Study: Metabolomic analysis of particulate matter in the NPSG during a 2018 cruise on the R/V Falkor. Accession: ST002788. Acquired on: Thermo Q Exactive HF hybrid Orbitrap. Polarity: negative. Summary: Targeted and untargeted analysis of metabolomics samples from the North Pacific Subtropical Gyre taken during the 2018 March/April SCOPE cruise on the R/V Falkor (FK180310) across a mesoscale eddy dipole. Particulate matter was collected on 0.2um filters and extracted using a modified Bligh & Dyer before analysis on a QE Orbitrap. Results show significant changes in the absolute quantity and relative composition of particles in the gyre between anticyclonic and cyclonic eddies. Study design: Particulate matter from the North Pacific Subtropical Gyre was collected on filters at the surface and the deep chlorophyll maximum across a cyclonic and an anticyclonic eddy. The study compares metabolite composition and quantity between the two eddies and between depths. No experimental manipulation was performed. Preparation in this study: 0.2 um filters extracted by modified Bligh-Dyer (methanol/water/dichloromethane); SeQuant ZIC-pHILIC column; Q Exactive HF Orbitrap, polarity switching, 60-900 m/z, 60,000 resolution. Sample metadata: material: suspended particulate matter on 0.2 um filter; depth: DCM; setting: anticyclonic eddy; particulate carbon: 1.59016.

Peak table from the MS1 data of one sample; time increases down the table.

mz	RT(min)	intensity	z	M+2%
150.030	16.26	1.5e5	-	-
60.973	16.26	1.2e5	-	-
95.024	16.27	4.3e5	-	-
94.029	16.27	1.3e5	-	-
213.149	16.27	1.2e5	-	-
110.043	16.27	1.0e5	-	-
185.082	16.29	1.2e5	-	-
100.984	16.34	5.2e5	-	-
105.959	16.34	1.8e5	-	-
129.018	16.34	1.3e5	-	-
135.982	16.34	1.1e5	-	-
213.073	16.34	1.1e5	-	-
243.124	16.34	8.0e4	-	-
60.974	16.35	1.9e5	-	-
220.178	16.35	5.8e4	-	-
160.051	16.37	2.8e5	-	-
61.027	16.37	2.6e5	-	-
61.009	16.38	1.4e5	-	-
220.944	16.38	1.1e5	-	-
259.119	16.41	1.0e5	-	-
60.870	16.43	6.0e5	-	-
61.115	16.44	6.4e5	-	-
216.089	16.44	1.8e5	-	-
89.013	16.44	1.6e5	-	-
84.008	16.44	1.5e5	-	-
123.019	16.44	1.2e5	-	-
225.089	16.44	1.1e5	-	-
110.043	16.44	1.0e5	-	-
133.984	16.46	5.6e5	-	-
61.017	16.46	5.2e5	-	-
61.027	16.46	2.2e5	-	-
135.944	16.46	2.1e5	-	-
111.019	16.46	2.0e5	-	-
97.065	16.47	1.0e5	-	-
60.967	16.49	5.6e5	-	-
100.039	16.50	1.1e5	-	-
133.059	16.50	1.1e5	-	-
243.124	16.50	8.6e4	-	-
202.073	16.52	1.8e5	-	-
166.054	16.52	1.2e5	-	-
228.089	16.52	9.1e4	-	-
147.029	16.53	9.9e4	-	-
188.057	16.55	1.3e5	-	-
125.899	16.55	8.6e4	-	-
95.979	16.58	1.5e5	-	-
80.011	16.58	1.1e5	-	-
72.008	16.58	9.5e4	-	-
61.027	16.59	2.5e5	-	-
227.350	16.59	1.9e5	-	-
87.019	16.62	8.4e4	-	-
146.035	16.64	1.6e5	-	-
127.050	16.64	1.2e5	-	-
139.050	16.64	1.1e5	-	-
256.947	16.65	1.1e5	-	-
122.035	16.67	6.2e5	-	-
138.066	16.67	2.7e5	-	-
116.024	16.67	1.9e5	-	-
96.008	16.67	1.5e5	-	-
134.071	16.67	1.4e5	-	-
96.056	16.67	1.3e5	-	-
135.055	16.67	1.3e5	-	-
203.093	16.67	1.3e5	-	-
123.019	16.67	1.2e5	-	-
108.056	16.67	1.1e5	-	-
134.960	16.69	1.4e5	-	-
101.023	16.69	1.2e5	-	-
129.091	16.69	1.0e5	-	-
61.002	16.70	7.1e5	-	-
99.019	16.70	2.6e5	-	-
173.104	16.70	1.8e5	-	-
98.035	16.70	1.5e5	-	-
104.024	16.70	1.4e5	-	-
94.029	16.70	1.4e5	-	-
84.019	16.70	1.3e5	-	-
140.046	16.70	1.3e5	-	-
85.028	16.70	1.3e5	-	-
191.056	16.70	1.2e5	-	-
61.004	16.72	2.0e5	-	-
259.119	16.72	1.1e5	-	-
61.017	16.73	4.6e5	-	-
113.035	16.73	1.7e5	-	-
121.028	16.73	1.5e5	-	-
100.003	16.73	7.8e4	-	-
60.974	16.76	1.6e5	-	-
220.178	16.76	6.7e4	-	-
61.010	16.78	1.7e5	-	-
213.149	16.78	1.1e5	-	-
97.065	16.78	8.7e4	-	-
155.071	16.81	9.0e4	-	-
89.023	16.82	1.3e5	-	-
60.979	16.84	1.6e5	-	-
96.911	16.84	1.4e5	-	-
60.957	16.85	2.6e5	-	-
61.017	16.87	5.0e5	-	-
98.966	16.88	1.8e5	-	-
134.035	16.91	6.2e5	-	-
66.009	16.91	5.8e5	-	-
131.035	16.91	5.7e5	-	-
107.024	16.91	4.9e5	-	-
108.019	16.91	4.2e5	-	-
110.035	16.91	3.6e5	-	-
149.046	16.91	3.1e5	-	-
69.008	16.91	2.8e5	-	-
61.027	16.91	2.7e5	-	-
97.040	16.91	2.7e5	-	-
137.035	16.91	2.2e5	-	-
202.073	16.91	1.9e5	-	-
191.057	16.91	1.9e5	-	-
96.008	16.91	1.6e5	-	-
135.055	16.91	1.5e5	-	-
184.062	16.91	1.4e5	-	-
120.019	16.91	1.4e5	-	-
174.067	16.91	1.3e5	-	-
94.029	16.91	1.3e5	-	-
135.067	16.91	1.2e5	-	-
219.088	16.91	1.2e5	-	-
203.057	16.91	9.1e4	-	-
122.035	16.93	6.3e5	-	-
130.040	16.93	5.0e5	-	-
123.055	16.93	4.9e5	-	-
118.040	16.93	4.3e5	-	-
175.062	16.93	3.7e5	-	-
157.051	16.93	3.5e5	-	-
107.043	16.93	3.1e5	-	-
121.040	16.93	2.8e5	-	-
187.062	16.93	2.6e5	-	-
89.013	16.93	1.6e5	-	-
96.056	16.93	1.5e5	-	-
190.073	16.93	1.5e5	-	-
166.054	16.93	1.2e5	-	-
108.056	16.93	1.2e5	-	-
160.062	16.93	1.1e5	-	-
176.082	16.93	9.4e4	-	-
135.982	16.93	6.6e4	-	-
60.974	16.94	1.5e5	-	-
188.057	16.94	9.6e4	-	-
82.029	16.96	6.8e5	-	-
138.030	16.96	2.0e5	-	-
84.019	16.96	1.3e5	-	-
84.008	16.96	1.3e5	-	-
80.011	16.97	1.1e5	-	-
166.061	16.99	1.6e5	-	-
100.039	16.99	1.5e5	-	-
94.963	16.99	1.1e5	-	-
94.913	17.00	1.2e5	-	-
123.019	17.00	1.1e5	-	-
110.043	17.00	9.3e4	-	-
213.149	17.02	9.9e4	-	-
174.941	17.02	9.1e4	-	-
61.001	17.04	6.3e5	-	-
61.009	17.04	1.6e5	-	-
149.962	17.04	1.3e5	-	-
134.960	17.04	1.1e5	-	-
123.901	17.07	2.6e5	-	-
61.009	17.07	1.8e5	-	-
95.979	17.07	1.4e5	-	-
89.013	17.07	1.2e5	-	-
203.093	17.07	1.0e5	-	-
135.055	17.07	7.6e4	-	-
227.347	17.08	1.9e5	-	-
61.036	17.10	2.4e5	-	-
216.089	17.10	2.2e5	-	-
146.035	17.10	2.1e5	-	-
144.056	17.10	1.9e5	-	-
116.024	17.10	1.8e5	-	-
228.089	17.10	1.5e5	-	-
185.082	17.10	1.1e5	-	-
259.119	17.10	8.8e4	-	-
114.935	17.11	2.8e5	-	-
60.957	17.11	2.1e5	-	-
201.077	17.11	1.5e5	-	-
227.350	17.11	1.4e5	-	-
129.091	17.11	1.2e5	-	-
346.873	17.11	7.5e4	-	-
85.028	17.13	1.3e5	-	-
143.071	17.13	9.4e4	-	-
60.967	17.14	5.5e5	-	-
61.017	17.14	3.5e5	-	-
178.062	17.16	8.5e4	-	-
149.962	17.19	1.2e5	-	-
117.018	17.19	1.1e5	-	-
61.027	17.20	2.8e5	-	-
171.139	17.20	1.1e5	-	-
136.939	17.20	1.1e5	-	-
61.002	17.25	5.8e5	-	-
60.967	17.25	3.9e5	-	-
206.952	17.25	3.0e5	-	-
94.963	17.25	1.1e5	-	-
69.008	17.28	1.1e5	-	-
166.054	17.28	1.0e5	-	-
135.982	17.28	9.8e4	-	-
213.149	17.28	8.9e4	-	-
101.023	17.29	1.1e5	-	-
157.015	17.29	9.6e4	-	-
203.093	17.31	1.2e5	-	-
289.129	17.31	9.3e4	-	-
107.037	17.31	6.0e4	-	-
190.073	17.33	1.5e5	-	-
113.034	17.33	1.5e5	-	-
146.035	17.33	1.4e5	-	-
